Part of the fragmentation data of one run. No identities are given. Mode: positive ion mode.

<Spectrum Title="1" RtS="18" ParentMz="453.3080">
<MZ>453.3070 393.2903 244.9238 198.9082 180.9423 164.0616 162.0885 151.0058 112.9195 96.9404</MZ>
<height>100 12 12 8 9 8 12 7 12 7</height>
</Spectrum>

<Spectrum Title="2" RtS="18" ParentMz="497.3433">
<MZ>497.3423 343.9460 214.8805 196.9234 185.9993 164.9625 135.0312 114.9174 112.9183 98.9389</MZ>
<height>100 12 11 18 11 11 15 13 23 11</height>
</Spectrum>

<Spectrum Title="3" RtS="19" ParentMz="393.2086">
<MZ>393.2093 280.0917 277.0989 275.1417 180.9033 164.9303 134.9971 112.8919 98.9155 96.9209</MZ>
<height>100 9 5 5 13 15 6 6 5 16</height>
</Spectrum>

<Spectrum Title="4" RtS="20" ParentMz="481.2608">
<MZ>481.2601 365.1071 234.9767 226.1184 180.9025 164.9277 134.9991 134.0157 114.8896 112.8956</MZ>
<height>100 30 15 17 16 12 14 14 20 21</height>
</Spectrum>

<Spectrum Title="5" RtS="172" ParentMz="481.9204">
<MZ>479.7479 472.7652 367.1889 229.1539 227.1212 226.1157 136.0767 115.0837 110.0704 102.0518</MZ>
<height>28 28 52 100 31 60 36 32 48 44</height>
</Spectrum>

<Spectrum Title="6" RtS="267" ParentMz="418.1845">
<MZ>418.1799 416.3532 403.1500 401.1658 369.6550 347.1583 346.6585 298.1221 278.0997 129.1010</MZ>
<height>66 100 14 15 13 18 70 12 13 12</height>
</Spectrum>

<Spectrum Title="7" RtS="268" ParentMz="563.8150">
<MZ>397.2435 312.1540 197.1299 187.1436 173.0879 171.1101 136.0735 129.1003 120.0838 118.0876</MZ>
<height>74 60 65 100 56 66 62 66 56 90</height>
</Spectrum>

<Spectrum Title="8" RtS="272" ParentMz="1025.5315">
<MZ>683.3614 682.3535 654.3530 541.3038 540.3036 487.2392 486.2386 344.1817 197.1257 169.1322</MZ>
<height>49 100 26 28 61 35 86 68 33 35</height>
</Spectrum>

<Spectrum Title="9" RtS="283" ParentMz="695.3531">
<MZ>687.3751 686.3676 682.3503 487.2383 486.2368 458.2376 373.1512 316.1312 233.1511 169.1324</MZ>
<height>73 70 73 49 75 81 100 52 61 73</height>
</Spectrum>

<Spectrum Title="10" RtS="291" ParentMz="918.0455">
<MZ>918.0459 690.8642 643.3190 561.7665 542.3216 512.3048 261.1676 242.1896 211.1468 129.1033</MZ>
<height>100 33 34 34 36 33 32 33 33 33</height>
</Spectrum>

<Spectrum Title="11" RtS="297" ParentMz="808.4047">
<MZ>808.4021 704.3322 682.3552 486.2351 459.2387 342.2344 230.1581 229.1535 169.1332 120.0792</MZ>
<height>17 7 13 16 9 11 13 100 9 8</height>
</Spectrum>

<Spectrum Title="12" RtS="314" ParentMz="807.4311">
<MZ>391.2494 373.1517 343.1759 292.1187 290.1414 244.1732 243.1707 147.0842 118.0922 84.0790</MZ>
<height>17 24 16 15 21 28 100 16 16 15</height>
</Spectrum>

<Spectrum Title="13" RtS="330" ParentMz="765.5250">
<MZ>707.5568 366.2795 365.2799 286.1024 228.1320 216.1517 186.1741 129.0982 86.0942 84.0773</MZ>
<height>17 48 100 16 17 16 16 27 17 16</height>
</Spectrum>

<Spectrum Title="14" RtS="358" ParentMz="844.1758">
<MZ>782.5983 455.2213 443.2684 385.2612 293.1122 216.1437 215.1388 184.1080 173.1455 143.1168</MZ>
<height>11 11 11 13 11 15 100 10 11 11</height>
</Spectrum>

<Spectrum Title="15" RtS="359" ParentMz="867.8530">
<MZ>639.3281 437.1960 277.1617 233.1195 219.1317 217.1382 216.1423 215.1833 215.1394 86.0962</MZ>
<height>16 20 11 11 10 10 18 12 100 11</height>
</Spectrum>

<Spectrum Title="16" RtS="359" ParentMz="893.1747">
<MZ>652.8235 442.2689 357.1708 244.0952 229.1541 215.1350 174.1402 145.0496 87.0517 86.0925</MZ>
<height>19 25 27 31 100 20 19 21 18 31</height>
</Spectrum>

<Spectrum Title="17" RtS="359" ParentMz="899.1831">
<MZ>804.7466 764.1023 715.9276 591.3003 568.2833 491.3111 231.1509 230.1610 229.1540 113.0725</MZ>
<height>15 16 16 15 15 15 14 17 100 21</height>
</Spectrum>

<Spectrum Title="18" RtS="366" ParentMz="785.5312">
<MZ>437.1949 373.3292 372.3309 371.3258 269.2658 268.2634 215.1382 184.0729 169.1293 129.1033</MZ>
<height>16 9 7 72 40 100 14 33 7 10</height>
</Spectrum>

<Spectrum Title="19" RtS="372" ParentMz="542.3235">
<MZ>437.1954 363.7362 272.1683 210.9725 185.0838 184.0734 183.9838 140.0677 132.0618 104.1064</MZ>
<height>16 10 12 10 20 100 11 14 13 13</height>
</Spectrum>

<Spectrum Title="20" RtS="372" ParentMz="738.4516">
<MZ>438.1955 437.2721 437.1941 311.1265 289.1424 157.1000 139.1025 124.0877 120.0789 110.0683</MZ>
<height>30 14 100 11 13 10 9 10 10 16</height>
</Spectrum>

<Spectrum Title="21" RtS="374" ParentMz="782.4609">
<MZ>518.3145 517.3094 516.3081 459.2379 457.2343 370.2925 311.2600 184.0714 175.0936 146.9806</MZ>
<height>19 34 100 14 43 17 13 48 13 35</height>
</Spectrum>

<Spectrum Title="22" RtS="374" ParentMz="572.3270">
<MZ>405.2608 343.0587 330.1788 289.1793 289.1464 278.1101 262.0521 136.9237 121.0967 120.9573</MZ>
<height>15 15 19 16 100 13 16 13 14 50</height>
</Spectrum>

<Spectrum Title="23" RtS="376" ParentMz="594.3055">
<MZ>379.2483 337.2643 312.1288 311.1252 291.1486 235.0900 196.0666 142.9389 122.9498 114.0489</MZ>
<height>10 13 18 100 9 9 10 15 10 9</height>
</Spectrum>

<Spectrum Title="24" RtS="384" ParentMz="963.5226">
<MZ>534.2773 512.2671 511.2663 497.1476 495.2538 494.2597 493.2545 414.1722 348.2726 215.1358</MZ>
<height>10 17 50 4 4 37 100 4 5 5</height>
</Spectrum>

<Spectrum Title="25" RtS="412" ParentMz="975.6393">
<MZ>544.3403 518.3221 498.3483 497.3430 496.3409 483.3631 482.3611 478.3249 184.0760 104.1044</MZ>
<height>5 10 8 27 100 8 14 6 4 5</height>
</Spectrum>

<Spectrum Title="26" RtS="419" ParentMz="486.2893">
<MZ>314.2772 313.2711 213.9423 173.0206 155.0110 135.0783 109.0980 98.9816 85.0993 81.9203</MZ>
<height>42 100 11 11 32 13 12 21 11 12</height>
</Spectrum>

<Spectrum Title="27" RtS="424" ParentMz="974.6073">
<MZ>511.3592 510.3598 509.3792 508.3738 465.3144 464.3090 350.8521 310.3091 184.0726 155.1154</MZ>
<height>13 15 8 39 15 100 9 15 14 9</height>
</Spectrum>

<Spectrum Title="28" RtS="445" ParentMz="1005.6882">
<MZ>697.5299 547.3572 546.3609 525.3787 524.4783 524.3699 313.9785 247.7554 140.0689 104.1047</MZ>
<height>14 17 27 50 13 100 11 11 12 21</height>
</Spectrum>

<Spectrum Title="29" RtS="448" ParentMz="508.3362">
<MZ>508.3305 481.4468 367.3214 340.4053 240.0383 239.1460 184.0811 177.1145 98.9810 95.0825</MZ>
<height>94 36 100 33 30 35 29 31 30 28</height>
</Spectrum>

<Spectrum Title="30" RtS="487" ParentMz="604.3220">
<MZ>583.3243 582.3118 581.3076 565.3007 564.3021 563.2983 524.3101 523.3069 380.3406 253.1537</MZ>
<height>4 9 11 9 37 100 4 5 4 5</height>
</Spectrum>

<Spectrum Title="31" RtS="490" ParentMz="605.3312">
<MZ>582.3325 581.3055 565.3000 564.3019 563.2987 459.2848 343.2132 279.1354 271.1528 173.0950</MZ>
<height>3 12 5 31 100 3 3 4 4 5</height>
</Spectrum>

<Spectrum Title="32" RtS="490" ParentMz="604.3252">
<MZ>604.3278 583.3124 581.3156 565.3026 564.3041 563.4500 563.2986 277.2158 123.0558 79.0509</MZ>
<height>9 4 13 11 41 5 100 4 5 6</height>
</Spectrum>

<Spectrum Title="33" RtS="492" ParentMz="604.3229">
<MZ>583.2999 581.3032 564.4094 564.3015 563.2958 524.3781 471.4543 307.1652 263.1325 174.0980</MZ>
<height>6 12 6 38 100 6 6 6 5 5</height>
</Spectrum>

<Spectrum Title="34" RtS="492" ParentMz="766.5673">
<MZ>707.5061 707.4601 628.5411 627.5350 577.5140 575.4888 463.2079 265.2701 184.0720 146.9805</MZ>
<height>10 9 16 19 12 10 9 9 100 10</height>
</Spectrum>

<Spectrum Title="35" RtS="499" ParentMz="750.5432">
<MZ>609.5221 387.2882 366.1338 364.2605 361.2746 279.2669 204.0854 184.0748 146.9785 119.0836</MZ>
<height>32 49 34 27 40 23 26 100 24 23</height>
</Spectrum>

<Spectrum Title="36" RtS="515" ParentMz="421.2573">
<MZ>421.2541 309.2697 309.1342 264.0830 172.1389 171.1376 156.0627 155.0589 153.0772 108.0397</MZ>
<height>29 13 19 17 36 100 14 15 13 14</height>
</Spectrum>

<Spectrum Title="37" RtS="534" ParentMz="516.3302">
<MZ>516.3254 456.3081 404.2095 344.1853 248.1295 205.1213 202.1237 175.1073 107.0501 91.0534</MZ>
<height>100 50 35 24 41 35 40 26 23 19</height>
</Spectrum>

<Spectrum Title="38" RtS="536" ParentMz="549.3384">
<MZ>549.3394 490.3199 489.3188 437.2182 434.2540 417.3018 378.1996 253.0907 225.0765 207.0639</MZ>
<height>100 17 31 30 11 8 27 8 10 11</height>
</Spectrum>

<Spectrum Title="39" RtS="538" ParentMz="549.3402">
<MZ>549.3374 547.3740 489.3152 437.2174 377.1954 225.0781 188.1433 184.0782 161.0614 92.8856</MZ>
<height>100 17 32 22 46 34 16 18 25 16</height>
</Spectrum>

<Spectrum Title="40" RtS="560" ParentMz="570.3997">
<MZ>350.1190 251.0903 238.0495 223.0997 220.1623 205.0825 187.0718 157.0949 108.0705 101.0665</MZ>
<height>14 100 13 22 13 11 14 12 12 11</height>
</Spectrum>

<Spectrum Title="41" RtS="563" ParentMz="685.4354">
<MZ>685.4374 301.2713 289.1269 207.1699 186.1066 184.0728 124.9973 113.1295 105.8503 87.0413</MZ>
<height>19 10 10 11 10 100 10 10 12 13</height>
</Spectrum>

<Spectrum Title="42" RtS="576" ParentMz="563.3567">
<MZ>563.3563 561.3940 560.3925 503.3345 451.2325 448.2645 281.2972 215.0953 197.0795 179.0704</MZ>
<height>100 20 31 35 40 24 24 22 82 72</height>
</Spectrum>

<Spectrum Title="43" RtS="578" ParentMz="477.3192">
<MZ>477.3187 366.1946 365.1933 235.0625 171.0697 155.0627 154.0537 153.0520 125.0662 120.9545</MZ>
<height>100 24 44 11 14 13 19 33 11 11</height>
</Spectrum>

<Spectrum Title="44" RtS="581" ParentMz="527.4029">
<MZ>485.3231 389.3056 321.2160 231.1747 221.1346 177.1134 151.0964 144.0814 133.0867 89.0557</MZ>
<height>25 17 17 18 31 100 17 17 59 21</height>
</Spectrum>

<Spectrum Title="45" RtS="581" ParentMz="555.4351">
<MZ>255.1387 254.1389 252.1229 237.1310 236.1259 234.1113 218.1169 208.1313 197.0803 190.1215</MZ>
<height>27 100 38 26 83 32 35 26 51 46</height>
</Spectrum>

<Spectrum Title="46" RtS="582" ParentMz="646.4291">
<MZ>646.4309 644.4136 587.4114 586.4045 396.2633 384.2745 377.2191 283.1254 223.0943 161.0816</MZ>
<height>100 22 27 34 13 13 13 13 19 13</height>
</Spectrum>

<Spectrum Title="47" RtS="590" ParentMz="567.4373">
<MZ>267.1410 266.1393 249.1301 248.1290 230.1181 221.1346 220.1351 202.1217 175.1089 174.1243</MZ>
<height>21 100 12 85 21 15 27 26 14 12</height>
</Spectrum>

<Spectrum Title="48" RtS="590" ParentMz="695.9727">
<MZ>693.5502 692.5619 364.2636 337.2722 203.1270 200.1246 184.0731 145.0843 99.0785 87.0415</MZ>
<height>25 27 36 31 25 19 100 24 28 50</height>
</Spectrum>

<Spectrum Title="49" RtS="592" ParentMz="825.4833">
<MZ>823.6166 822.5933 749.5202 695.4596 645.4972 306.9834 305.9784 283.9951 185.0751 184.0739</MZ>
<height>14 30 16 16 13 27 57 14 27 100</height>
</Spectrum>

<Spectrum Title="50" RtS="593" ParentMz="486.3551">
<MZ>486.3557 404.1566 374.2305 277.2419 255.2265 241.2130 207.1525 167.0958 125.0039 107.0850</MZ>
<height>100 14 28 14 15 14 16 14 16 14</height>
</Spectrum>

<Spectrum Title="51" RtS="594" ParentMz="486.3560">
<MZ>486.3556 375.2321 374.2280 288.3093 269.1954 263.1029 262.1063 224.1193 223.1179 113.1147</MZ>
<height>100 25 52 7 7 9 7 7 8 6</height>
</Spectrum>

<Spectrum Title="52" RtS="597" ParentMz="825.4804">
<MZ>825.4741 764.5533 755.5420 645.4809 306.9775 305.9776 268.0060 185.0736 184.0724 146.9799</MZ>
<height>16 12 15 16 19 45 16 16 100 13</height>
</Spectrum>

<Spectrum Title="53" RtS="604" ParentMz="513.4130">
<MZ>513.4108 287.2775 268.2636 256.2592 197.1148 185.0802 144.9753 142.9348 106.0856 49.0462</MZ>
<height>100 5 5 6 6 5 5 11 6 6</height>
</Spectrum>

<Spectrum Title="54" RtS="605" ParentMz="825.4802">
<MZ>825.4860 725.5489 500.3048 309.0320 306.9836 305.9801 185.0738 184.0736 146.9802 124.9995</MZ>
<height>18 18 16 16 32 100 35 97 16 15</height>
</Spectrum>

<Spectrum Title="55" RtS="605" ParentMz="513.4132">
<MZ>513.4125 511.3932 344.7653 336.2335 325.8178 319.3876 299.8101 256.2663 254.2482 253.0971</MZ>
<height>100 6 6 6 6 6 5 6 8 6</height>
</Spectrum>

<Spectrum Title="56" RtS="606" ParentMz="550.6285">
<MZ>550.6243 417.2451 310.1933 298.3387 297.1108 282.2792 239.1460 133.0827 131.0996 101.0698</MZ>
<height>100 8 6 6 6 9 6 6 6 10</height>
</Spectrum>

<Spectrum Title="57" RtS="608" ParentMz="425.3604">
<MZ>425.3607 367.1643 305.1726 280.2759 232.7495 227.0650 223.1104 207.1357 184.1324 180.0978</MZ>
<height>100 9 10 10 7 7 10 7 10 9</height>
</Spectrum>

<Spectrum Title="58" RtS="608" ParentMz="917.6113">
<MZ>780.5574 731.4156 637.3024 581.2388 563.2184 528.3016 527.2996 472.2443 471.2373 415.1769</MZ>
<height>31 32 54 39 28 29 80 24 100 42</height>
</Spectrum>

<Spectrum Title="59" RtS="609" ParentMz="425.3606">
<MZ>425.3597 357.3540 309.1721 301.0784 282.0725 251.1594 162.1786 151.0698 124.0834 121.0946</MZ>
<height>100 8 6 6 7 8 6 7 7 6</height>
</Spectrum>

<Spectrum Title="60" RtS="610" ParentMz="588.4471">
<MZ>479.2719 253.0729 213.0760 211.0599 207.0625 195.0647 193.0505 185.0831 183.0654 167.0675</MZ>
<height>18 14 100 25 22 16 27 18 20 18</height>
</Spectrum>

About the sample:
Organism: Homo sapiens
Acquired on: maXis
Run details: method: maXis; clinical group: non-cystic fibrosis; time: day -65; material: sputum
Data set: Rapid Response non-CF1
Keywords: sputum
